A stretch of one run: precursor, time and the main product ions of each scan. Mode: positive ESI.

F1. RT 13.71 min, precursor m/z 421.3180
377.2631 100
376.2598 11
303.1897 3
276.1789 3
209.1285 2

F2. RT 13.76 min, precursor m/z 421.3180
377.2632 100
376.2598 12
303.1898 3
293.2055 2
209.1286 2
276.1789 2

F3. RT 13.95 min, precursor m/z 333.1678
333.1674 100
148.0783 20
148.0839 18
148.0730 15
148.0893 14
120.0809 12
148.0677 10
148.0940 9
148.0992 7
148.0627 7

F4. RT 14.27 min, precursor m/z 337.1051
337.1046 100
148.0819 7
148.0764 6
148.0873 5
148.0659 5
148.0923 5
148.0973 4
148.0714 4
148.0611 2
148.1024 2

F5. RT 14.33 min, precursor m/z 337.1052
337.1048 100
148.0776 21
148.0832 17
148.0937 12
148.0885 11
148.0723 11
148.0673 11
148.0987 8
302.1685 6
134.0853 6

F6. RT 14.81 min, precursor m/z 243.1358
243.1356 100
148.0794 17
148.0851 15
148.0738 13
148.0903 10
148.0685 8
148.0955 6
148.1008 5
148.0632 5
152.9138 5

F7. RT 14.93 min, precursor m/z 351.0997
351.0998 100
332.7376 52
136.8885 46

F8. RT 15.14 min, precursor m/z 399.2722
399.2718 100
148.0793 14
148.0944 10
199.0729 5
294.3465 3
71.0595 3
280.7921 3

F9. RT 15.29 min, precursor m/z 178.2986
134.0964 100
148.0833 55
148.0777 50
148.0726 34
148.0882 34
148.0676 33
148.0930 31
163.1357 30
149.1199 23
148.0986 23

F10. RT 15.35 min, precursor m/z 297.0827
148.0794 100
283.0307 90
266.9989 74
281.0511 58
91.0573 40
88.9060 25
166.9039 24
73.8849 20

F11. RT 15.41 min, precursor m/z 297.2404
297.2401 100
148.0803 30
256.2635 7
148.0557 7
184.8712 6
239.0826 6
91.0022 6

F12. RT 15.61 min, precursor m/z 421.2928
421.2927 100
148.0797 20
148.0852 16
148.0692 13
148.0743 12
148.0903 12
148.0956 10
148.0639 7
269.0803 5
148.1005 5

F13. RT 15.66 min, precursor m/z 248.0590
225.0428 100
227.0222 36
148.0800 18
209.0118 11
148.1018 8
195.1992 4
59.8945 4
133.9488 4
90.9425 4
148.1479 4

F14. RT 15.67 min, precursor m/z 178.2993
134.0964 100
148.0790 78
148.0846 65
149.1199 59
148.0734 50
148.0900 45
148.0956 38
148.0685 36
121.0886 34
148.1006 32

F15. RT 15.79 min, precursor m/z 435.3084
435.3083 100
351.2509 13
377.7980 6
256.9242 5
168.9370 5
228.8977 5
85.1011 4
78.0587 4
86.8990 4
178.8294 4

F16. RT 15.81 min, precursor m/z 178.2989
134.0963 100
149.1201 28
121.0886 27
162.0317 13
142.0762 13
109.9027 12
113.0154 11

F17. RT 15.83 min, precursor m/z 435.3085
435.3083 100
255.8169 5
118.0763 5
71.0326 5
84.0176 5
294.0595 5
75.9767 5
69.0966 4

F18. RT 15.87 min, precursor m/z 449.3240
449.3240 100
148.0797 20
148.0851 14
148.0744 12
148.0900 10
148.0694 10
148.0950 8
148.0999 8
148.0645 7
148.0596 7

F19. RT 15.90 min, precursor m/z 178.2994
134.0963 100
149.1199 41
121.0885 23
163.1354 19
141.0280 11
55.9092 11

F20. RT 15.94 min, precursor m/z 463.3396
463.3396 100
260.3191 5
351.2497 4
72.0610 4
228.2244 4
96.8740 4
178.8440 4
207.2123 4
418.2169 4
114.0471 4

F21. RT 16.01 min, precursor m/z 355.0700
355.0700 100
91.0573 90
285.0096 62
114.0733 34
303.0208 24
268.9778 21
73.0468 11
89.0469 10
281.1078 9
105.1025 9

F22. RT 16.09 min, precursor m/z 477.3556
477.3554 100
473.5559 5
191.1461 5
404.3256 5
256.7731 5
211.0968 4

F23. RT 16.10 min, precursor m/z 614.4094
614.4091 100
148.0793 22
148.0850 16
148.0739 13
148.0689 11
148.0954 10
148.0903 9
148.0638 9
596.3988 8
148.0587 6

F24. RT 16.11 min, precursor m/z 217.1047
217.1047 100
148.0797 19
148.1322 4
111.9477 4
115.0393 4
143.1353 4

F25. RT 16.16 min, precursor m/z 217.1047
217.1046 100
148.0801 30
132.1514 7
148.1150 6
67.0526 6
53.0362 5

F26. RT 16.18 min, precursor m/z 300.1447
300.1447 100
106.0650 31
148.0838 16
148.0782 15
93.0573 9
148.0891 9
148.0732 8
148.0940 7
148.0678 7
148.0992 6

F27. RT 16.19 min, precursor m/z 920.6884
920.6897 100
903.6600 43
352.3372 35
395.0413 34
338.2038 33
737.4393 31
312.1504 30
748.3582 30
559.3333 29
385.2801 27

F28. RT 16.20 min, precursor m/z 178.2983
134.0964 100
149.1198 32
163.1355 15
121.0885 12
111.9872 11
127.9700 10
56.0617 10
55.0473 10
73.0679 9
65.0579 9

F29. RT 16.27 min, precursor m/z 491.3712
491.3710 100
148.0797 19
331.6685 5
148.1059 4
310.7158 4
488.7473 4
152.8995 4

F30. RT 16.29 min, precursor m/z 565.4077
565.4077 100
435.3095 43
125.8805 40
310.3104 37
505.3889 36
463.3384 35
351.2480 35
166.1452 33
349.8881 33
80.9172 31

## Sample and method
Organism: Escherichia coli
Mass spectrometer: Orbitrap Fusion Lumos
Preparation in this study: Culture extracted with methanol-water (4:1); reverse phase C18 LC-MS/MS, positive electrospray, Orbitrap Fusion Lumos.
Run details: genotype: expressing Bifidobacterium bile salt hydrolase; material: bacterial culture; extract: methanol-water (4:1); strain: BL21(DE3); treatment: untreated; bile acid set: conjugated (TG); method: C18 reverse phase, positive ESI, Orbitrap Fusion Lumos
Data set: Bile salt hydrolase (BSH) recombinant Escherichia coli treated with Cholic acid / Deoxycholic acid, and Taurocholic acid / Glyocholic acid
